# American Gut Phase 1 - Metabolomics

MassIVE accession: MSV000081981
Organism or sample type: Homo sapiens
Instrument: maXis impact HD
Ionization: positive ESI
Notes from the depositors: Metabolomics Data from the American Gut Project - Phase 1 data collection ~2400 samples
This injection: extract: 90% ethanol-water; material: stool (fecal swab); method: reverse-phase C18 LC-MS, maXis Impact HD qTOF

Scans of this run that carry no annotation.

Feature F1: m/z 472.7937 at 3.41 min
80.052 11
89.057 100
102.067 13
107.070 12
124.078 13
131.069 16
133.085 83
146.094 22
155.099 13
177.113 64
186.122 16
199.127 23
208.141 12
215.132 11
221.131 9
239.079 11
261.101 9
265.159 17
352.930 9
374.210 12
387.154 10
406.756 9
425.191 10
439.880 10
456.781 9
459.290 17
470.195 10
471.280 9

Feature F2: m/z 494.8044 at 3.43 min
80.055 8
89.059 100
102.068 12
113.060 6
124.080 9
131.071 5
133.085 70
134.089 8
144.075 5
146.098 7
151.069 4
155.097 31
166.088 4
177.113 43
178.116 10
188.100 6
199.127 41
221.140 28
239.150 8
243.146 10
265.163 6
283.139 6
283.179 6
287.182 11
487.796 8
488.300 9
492.303 9
493.274 5

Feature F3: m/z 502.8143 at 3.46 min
87.043 22
89.058 93
120.093 11
124.081 21
131.070 13
133.083 100
165.128 11
166.087 14
177.108 52
186.114 16
188.101 20
207.110 17
221.138 32
227.182 10
233.020 9
239.144 12
243.148 21
283.163 9
287.689 10
310.196 10
327.208 26
354.222 10
377.133 26
440.001 10
449.102 9
489.281 11
494.215 12
500.236 10

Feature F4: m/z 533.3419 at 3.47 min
87.040 7
89.059 88
133.085 100
134.091 8
144.077 9
166.091 11
177.111 53
188.104 9
199.125 12
210.114 9
221.138 37
230.151 7
232.127 18
243.152 12
265.167 16
274.176 8
283.180 9
287.178 11
295.696 9
505.299 7
516.318 32
516.820 11
524.834 71
525.331 44
525.825 14
527.309 40
527.810 17
533.339 33

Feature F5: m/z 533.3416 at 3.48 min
89.059 100
117.058 9
132.896 10
133.084 72
147.065 9
166.090 17
175.095 9
177.113 59
188.105 10
199.123 11
210.116 21
221.134 23
243.149 18
254.141 12
265.165 15
274.181 13
276.153 18
295.691 22
309.193 17
516.317 16
516.816 22
524.830 85
525.267 8
525.334 50
525.832 24
527.301 44
531.783 15
533.343 38

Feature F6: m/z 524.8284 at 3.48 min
80.054 15
87.043 11
89.058 82
90.062 18
103.037 10
131.068 11
133.086 100
139.080 6
155.098 6
164.101 9
177.111 59
194.141 6
199.126 11
210.101 7
221.138 28
232.129 6
243.155 11
244.155 7
251.150 8
252.161 9
265.163 10
296.191 12
309.190 11
397.244 8
427.197 7
458.785 6
516.306 14
523.280 14

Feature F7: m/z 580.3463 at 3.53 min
87.044 16
89.058 100
90.060 9
133.085 89
144.079 9
155.099 10
166.088 10
177.113 60
178.114 12
188.100 9
199.124 17
221.138 37
232.128 13
237.076 12
243.149 17
276.156 13
295.691 13
309.189 9
563.266 11
568.855 86
569.359 60
569.855 18
571.334 38
571.830 21
577.371 59
577.873 29
578.377 18
580.350 24

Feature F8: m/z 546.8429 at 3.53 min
87.043 19
89.058 100
103.036 7
103.075 12
116.913 6
124.080 9
133.085 73
134.069 6
137.027 7
143.112 9
146.092 20
164.070 7
175.094 10
177.108 15
185.047 6
199.120 20
221.136 21
233.037 8
243.162 12
252.171 11
253.131 8
253.937 6
283.175 17
315.065 7
410.679 7
421.726 7
538.843 10
545.289 11

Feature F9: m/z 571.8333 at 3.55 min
87.043 13
89.058 77
90.061 12
131.064 6
133.084 100
144.079 8
146.093 9
166.088 7
177.113 69
188.105 10
209.148 6
210.229 6
221.139 24
243.151 8
265.156 6
287.181 7
309.197 7
397.247 11
399.253 10
496.190 6
503.567 7
546.795 7
560.341 12
560.803 7
564.292 7
568.850 26
569.321 7
569.356 14

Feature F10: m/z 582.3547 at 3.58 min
89.058 60
90.062 20
103.040 15
124.082 16
133.085 100
134.088 11
149.020 14
155.099 34
164.109 12
175.101 18
177.113 89
199.124 46
221.137 58
234.138 10
240.157 12
243.154 12
265.167 40
353.220 11
371.237 11
435.263 11
494.313 14
503.266 15
547.227 11
572.353 12
575.842 20
579.366 20
579.847 32
580.347 25

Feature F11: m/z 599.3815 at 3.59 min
89.058 77
124.079 19
133.085 73
134.090 11
156.101 9
161.119 12
166.091 9
177.111 34
188.101 16
221.138 20
232.127 11
243.151 13
265.169 19
266.165 11
276.152 17
295.689 25
309.194 9
324.709 9
582.349 12
582.873 13
583.366 9
590.868 100
591.370 27
591.875 21
593.335 17
593.845 10
597.863 10
599.383 88

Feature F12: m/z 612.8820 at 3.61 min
88.043 9
89.059 99
103.035 18
113.058 12
117.090 10
133.086 100
155.097 13
177.109 23
178.123 10
188.111 9
191.925 14
199.124 8
221.146 14
253.124 9
254.143 11
265.164 11
273.155 9
274.198 9
296.193 13
324.686 8
326.140 8
327.199 11
371.224 10
397.240 11
471.155 9
602.353 9
609.359 13
612.876 47

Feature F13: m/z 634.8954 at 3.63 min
87.045 9
89.060 48
102.064 16
117.090 20
131.065 9
133.085 100
134.088 17
146.093 12
166.092 15
175.096 17
177.111 60
199.132 12
208.139 14
221.137 36
232.136 9
239.157 13
243.158 9
265.160 10
295.688 15
327.198 12
374.258 9
432.275 9
441.271 14
556.237 9
626.380 9
630.339 10
632.374 14
633.333 27

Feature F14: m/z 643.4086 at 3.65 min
87.042 11
89.060 84
124.081 11
133.084 35
173.082 8
177.109 30
199.119 10
221.148 9
254.149 11
283.175 18
295.692 25
296.187 12
303.179 8
401.202 9
452.980 8
475.235 10
503.274 10
523.276 8
528.935 8
563.333 8
582.623 9
590.877 10
626.394 14
634.904 26
635.402 25
635.888 12
637.370 24
643.412 100

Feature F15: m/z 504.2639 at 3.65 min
89.057 5
121.060 4
133.083 5
177.111 8
178.116 4
180.103 3
183.107 4
199.125 4
210.108 3
250.149 4
315.174 4
317.682 3
326.000 3
329.207 5
370.216 4
371.246 4
395.116 4
396.218 3
430.253 4
459.291 4
483.257 3
485.296 4
487.261 4
497.274 4
497.304 4
501.269 4
502.249 6
504.266 100

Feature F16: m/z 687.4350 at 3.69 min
87.042 8
89.058 40
102.068 6
133.082 34
134.086 5
146.094 5
155.100 5
175.101 5
177.113 28
210.115 10
215.253 8
221.137 11
254.140 5
265.162 7
340.660 6
362.189 5
473.099 6
496.774 5
582.353 6
613.354 5
670.453 5
671.303 7
678.916 47
679.425 24
679.918 13
681.389 9
681.899 5
687.441 100

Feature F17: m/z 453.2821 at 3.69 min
80.053 18
87.040 10
89.059 100
90.061 19
102.066 16
111.074 12
124.079 21
133.085 83
146.094 18
155.098 41
166.089 23
168.107 14
177.110 23
188.097 12
199.124 43
221.137 30
226.125 12
228.975 11
232.125 12
243.148 10
265.170 17
298.161 17
313.147 11
315.146 10
331.197 10
416.220 11
435.261 13
445.241 13

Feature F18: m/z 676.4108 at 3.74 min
150.100 16
173.081 11
175.099 16
177.114 23
184.103 12
201.111 52
233.069 11
245.139 32
289.156 23
293.070 10
297.190 12
324.115 13
333.198 29
339.202 12
377.198 9
404.740 9
434.172 11
434.993 10
478.243 10
508.820 11
534.254 10
618.808 16
641.366 19
659.377 17
660.387 16
661.399 10
673.388 10
676.413 100

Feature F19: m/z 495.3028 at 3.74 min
89.059 69
102.070 8
124.081 13
125.084 7
133.085 100
134.087 12
144.077 13
146.092 15
147.053 9
155.105 14
159.126 12
166.089 12
177.113 37
188.092 9
210.120 33
221.137 28
232.132 25
236.096 8
239.146 12
243.141 10
266.167 14
279.807 8
357.058 8
393.049 10
415.232 9
474.946 10
482.301 9
483.953 14

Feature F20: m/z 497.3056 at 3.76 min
80.054 8
89.059 39
102.064 19
124.080 9
133.087 78
134.087 10
155.098 17
164.101 9
166.091 19
168.112 11
177.112 51
178.120 8
187.116 11
188.103 15
199.124 16
215.128 100
216.132 12
219.112 14
221.137 20
239.154 10
243.153 11
259.153 13
265.165 14
274.163 9
279.824 9
303.183 13
435.251 10
479.286 10

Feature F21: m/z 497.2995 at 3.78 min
89.060 25
102.069 15
117.069 5
127.092 5
133.085 24
146.090 5
155.098 11
170.961 6
177.088 7
177.111 18
199.111 5
215.127 100
216.132 22
221.140 14
230.147 6
243.155 11
259.151 10
269.814 8
276.151 8
283.180 5
303.178 22
325.248 6
359.196 6
397.253 9
479.283 22
480.289 19
494.305 10
497.297 11

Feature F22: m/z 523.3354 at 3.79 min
87.040 8
89.059 74
111.072 9
131.066 9
133.085 100
144.075 14
146.092 8
155.101 23
163.149 12
168.096 12
177.090 13
177.114 35
182.116 12
210.115 23
221.139 24
239.150 11
254.145 8
265.164 24
270.835 8
287.171 22
300.182 10
327.192 9
375.174 10
498.493 13
503.310 9
508.302 10
520.279 35
521.294 22

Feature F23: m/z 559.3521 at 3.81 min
89.059 10
125.094 4
133.085 8
177.112 6
197.116 7
215.127 100
216.133 8
259.155 13
303.178 10
347.211 7
523.312 22
524.313 8
541.325 26
542.320 15
559.355 17

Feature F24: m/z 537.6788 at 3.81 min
87.041 22
89.059 77
131.069 14
133.084 80
144.076 18
155.101 37
177.111 79
185.111 12
188.106 12
201.109 11
212.137 12
215.129 100
221.137 58
232.130 34
241.142 13
243.149 27
252.191 12
254.144 13
276.155 18
287.172 24
328.200 14
329.868 12
347.214 11
349.894 13
523.296 21
531.992 12
532.329 16
535.267 13

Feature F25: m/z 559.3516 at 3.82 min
89.060 4
215.127 100
216.131 10
259.154 14
303.178 9
347.208 5
523.310 21
524.312 6
541.322 26
542.320 8
559.350 16

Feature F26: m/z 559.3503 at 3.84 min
89.058 11
90.061 6
133.087 13
177.109 8
197.117 7
215.127 100
216.129 21
259.154 21
265.163 5
303.179 14
327.204 5
347.206 5
435.258 6
523.311 22
524.308 10
541.323 18
559.352 19

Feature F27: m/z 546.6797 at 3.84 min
80.054 11
89.059 75
103.037 23
124.080 21
133.087 100
134.089 28
141.088 10
144.078 19
177.111 48
196.094 15
199.127 13
232.130 13
243.151 12
254.138 12
256.139 11
258.151 11
265.169 15
271.208 12
283.176 16
306.095 14
384.388 12
390.958 11
398.246 11
415.284 11
423.053 12
489.294 17
497.249 13
544.333 11

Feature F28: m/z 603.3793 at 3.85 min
89.058 4
133.084 7
215.127 100
216.131 7
259.152 10
303.181 13
347.208 4
567.336 13
585.347 12
586.354 6
603.374 14

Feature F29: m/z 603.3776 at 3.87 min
89.059 7
133.085 6
215.128 100
216.129 13
259.153 16
303.179 10
347.205 6
567.340 17
568.341 5
585.344 17
586.355 8
603.377 21

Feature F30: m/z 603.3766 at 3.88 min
89.058 12
133.085 9
177.114 6
215.126 100
216.132 15
241.146 5
259.155 12
303.178 11
347.203 7
567.334 24
568.338 10
585.348 28
586.356 10
603.375 48

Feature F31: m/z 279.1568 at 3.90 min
142.077 9
142.128 7
162.969 9
218.112 10
221.020 8
221.115 11
232.088 14
233.045 7
233.082 13
255.075 6
263.065 13
275.930 12
279.154 100

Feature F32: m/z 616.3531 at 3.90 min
89.060 65
133.085 25
153.120 12
177.112 31
185.119 27
215.126 100
216.133 15
247.931 17
252.928 13
259.160 16
271.145 13
274.929 23
303.194 15
308.972 13
337.154 20
367.229 14
371.970 16
393.971 13
395.975 13
413.977 12
427.171 14
482.771 13
535.307 13
540.004 19
554.327 15
609.031 18
613.392 19
616.353 65

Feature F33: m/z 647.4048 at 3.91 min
89.058 5
133.086 7
177.111 5
197.117 7
215.127 100
216.131 9
241.142 4
259.154 20
303.178 14
347.207 7
391.229 4
611.363 15
612.368 6
629.375 26
630.381 7
647.403 42

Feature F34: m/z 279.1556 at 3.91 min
102.053 6
120.082 7
124.123 5
129.064 7
138.981 5
141.090 15
141.123 6
147.114 7
166.087 7
171.035 5
176.075 9
186.103 5
199.168 6
220.013 4
220.936 5
246.147 9
258.046 5
267.011 7
279.158 100

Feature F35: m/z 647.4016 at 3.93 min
89.058 6
133.086 4
177.113 6
178.114 4
197.114 6
215.129 100
216.132 20
259.153 13
303.177 7
347.199 6
611.363 9
629.373 16
630.379 7
647.404 32

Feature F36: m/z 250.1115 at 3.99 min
104.109 8
119.033 6
134.973 5
135.075 9
149.999 7
165.024 16
182.024 4
182.050 46
183.053 14
184.975 6
187.109 4
194.050 18
219.117 7
231.070 4
237.954 9
250.110 100

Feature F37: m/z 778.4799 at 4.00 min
87.042 6
89.058 4
133.086 17
177.111 5
197.119 6
215.127 84
216.127 10
241.143 8
249.119 4
259.153 19
296.130 5
303.180 12
347.203 7
391.234 4
591.350 4
743.432 5
762.470 5
778.484 100

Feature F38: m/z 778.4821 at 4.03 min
85.027 2
89.059 8
99.044 2
129.072 2
133.085 7
135.085 2
189.117 3
190.114 2
197.120 4
215.101 2
215.128 39
217.132 3
241.141 7
259.151 4
303.179 6
304.180 4
304.860 2
373.204 2
386.231 3
391.205 2
395.052 2
730.943 2
743.444 4
761.396 2
761.445 8
776.422 2
776.564 2
778.484 100

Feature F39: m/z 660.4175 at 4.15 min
109.057 4
117.993 5
122.106 5
124.082 5
168.940 5
177.107 5
180.108 5
207.100 4
217.103 4
229.144 88
273.170 14
274.178 6
301.164 5
317.198 9
352.128 5
361.217 5
373.130 4
380.043 5
473.300 5
519.308 5
549.631 5
559.440 5
579.279 5
640.265 5
643.378 6
644.377 8
657.392 6
660.421 100

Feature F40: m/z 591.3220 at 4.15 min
83.083 7
133.085 11
151.034 7
151.074 8
176.105 7
177.112 8
255.162 8
288.152 8
299.141 56
300.145 9
300.184 7
301.184 7
302.151 7
317.165 8
333.189 11
333.287 8
346.197 16
406.225 8
463.145 7
465.225 7
465.517 8
466.233 83
467.157 9
467.241 26
468.521 7
589.299 10
589.331 15
591.325 100

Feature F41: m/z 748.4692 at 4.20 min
83.053 8
87.044 6
89.058 19
117.089 12
177.108 19
193.123 8
211.929 8
229.143 77
230.148 7
273.161 11
304.170 7
311.192 8
317.192 11
324.964 7
361.220 16
362.235 7
376.232 6
405.259 10
526.276 9
597.683 9
701.411 10
708.913 8
713.437 8
730.183 9
731.421 10
736.987 12
746.460 7
748.461 100

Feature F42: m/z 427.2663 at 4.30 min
121.064 4
126.088 4
133.103 4
135.106 4
136.115 4
144.089 4
147.118 4
149.096 4
152.951 6
154.090 4
159.117 3
169.102 3
199.099 3
245.156 4
248.148 4
263.128 3
271.150 4
281.200 4
288.006 3
335.014 4
356.848 4
363.246 3
368.115 4
409.260 5
411.283 7
425.183 3
425.236 4
427.267 100

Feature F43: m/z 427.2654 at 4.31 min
81.068 3
100.076 5
111.079 3
133.086 3
135.082 6
138.089 3
140.069 4
149.094 4
151.111 3
153.035 3
178.124 3
187.148 4
211.113 3
215.120 3
237.035 3
275.203 5
289.144 3
301.169 3
313.159 3
350.742 4
357.237 3
410.310 3
412.295 3
413.337 4
425.178 6
425.215 5
425.249 4
427.271 100

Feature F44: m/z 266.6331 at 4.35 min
81.066 60
91.052 53
102.964 44
107.087 51
121.099 55
125.101 71
127.989 60
133.080 45
133.102 45
135.109 47
137.109 49
139.108 56
151.095 64
162.005 42
165.103 60
180.022 58
186.085 65
187.146 100
198.024 87
202.164 58
227.143 38
231.167 56
233.070 55
234.224 58
239.184 45
245.191 44
248.168 49
265.107 42

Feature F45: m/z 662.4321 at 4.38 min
87.042 8
133.085 16
143.106 100
144.112 14
177.113 16
626.221 4
645.408 22
646.409 10
662.436 94

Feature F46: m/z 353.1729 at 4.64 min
93.067 6
125.100 9
133.090 9
173.997 9
176.152 9
185.027 6
195.126 5
197.112 6
209.206 6
227.125 12
233.147 8
238.147 12
248.890 6
257.120 8
263.079 7
270.921 7
289.941 7
297.994 9
313.044 6
319.240 8
331.304 9
337.179 11
338.227 6
349.000 8
350.848 8
351.161 5
351.221 12
353.171 100

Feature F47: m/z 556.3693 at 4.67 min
108.088 24
117.091 84
126.152 24
130.104 31
132.108 23
133.097 31
169.120 100
170.123 26
175.129 50
199.116 32
293.210 22
349.185 27
349.253 25
377.979 24
381.269 36
421.143 29
459.209 29
470.225 24
476.745 24
498.342 23
499.152 36
539.335 35
540.353 29
541.385 69
542.407 33
553.230 23
554.395 32
556.364 47

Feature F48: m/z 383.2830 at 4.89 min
171.137 100
172.141 13
365.251 12

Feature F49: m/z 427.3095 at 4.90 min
171.137 100
172.141 11
409.279 19
410.283 6

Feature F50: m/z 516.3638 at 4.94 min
89.059 4
171.138 100
172.141 11
497.332 19
498.336 4
514.359 24

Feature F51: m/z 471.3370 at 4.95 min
171.137 100
172.141 13
453.306 19
454.311 6
471.335 6
